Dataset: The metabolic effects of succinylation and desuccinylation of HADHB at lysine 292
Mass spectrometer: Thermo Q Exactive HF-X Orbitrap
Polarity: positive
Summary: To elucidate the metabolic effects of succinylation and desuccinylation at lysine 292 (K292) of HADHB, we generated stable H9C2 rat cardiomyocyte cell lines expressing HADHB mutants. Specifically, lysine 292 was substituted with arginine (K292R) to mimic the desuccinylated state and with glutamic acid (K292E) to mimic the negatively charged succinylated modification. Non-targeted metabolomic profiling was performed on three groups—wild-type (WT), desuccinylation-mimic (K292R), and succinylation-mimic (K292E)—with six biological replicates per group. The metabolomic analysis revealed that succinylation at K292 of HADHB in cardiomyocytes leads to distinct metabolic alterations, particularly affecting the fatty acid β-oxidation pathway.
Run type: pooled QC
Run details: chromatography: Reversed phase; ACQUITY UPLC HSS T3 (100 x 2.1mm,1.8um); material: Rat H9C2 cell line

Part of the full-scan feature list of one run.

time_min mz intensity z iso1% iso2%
6.57 190.150 1.3e6 - - -
6.57 97.065 1.3e6 - - -
6.57 278.248 1.2e6 - - -
6.58 689.562 8.4e6 - - -
6.58 736.577 7.0e6 - - -
6.58 337.273 2.8e6 - - -
6.58 415.242 2.3e6 - - -
6.58 440.277 2.1e6 - - -
6.58 190.141 1.7e6 - - -
6.58 78.397 1.5e6 - - -
6.59 385.273 8.2e6 1 30 -
6.59 744.556 6.8e6 - - -
6.59 343.293 5.9e6 - - -
6.59 437.322 3.9e6 - - -
6.59 727.547 3.0e6 - - -
6.59 693.523 2.7e6 - - -
6.59 374.291 2.6e6 - - -
6.59 779.571 2.5e6 - - -
6.59 269.175 2.4e6 - - -
6.59 195.138 2.2e6 - - -
6.59 90.324 1.8e6 - - -
6.59 247.169 1.6e6 - - -
6.59 221.154 1.4e6 - - -
6.59 429.191 1.4e6 - - -
6.61 146.118 4.4e6 - - -
6.61 353.099 3.5e6 - - -
6.61 194.154 2.9e6 - - -
6.61 231.138 2.1e6 - - -
6.61 178.123 1.3e6 - - -
6.62 678.507 5.1e6 1 53 -
6.62 832.579 4.2e6 - - -
6.62 201.164 2.2e6 - - -
6.62 295.227 2.2e6 - - -
6.62 84.619 2.2e6 - - -
6.62 359.291 2.1e6 - - -
6.62 335.279 2.0e6 - - -
6.62 127.123 1.8e6 - - -
6.62 125.575 1.3e6 - - -
6.62 79.990 1.3e6 - - -
6.63 389.344 9.7e6 1 22 -
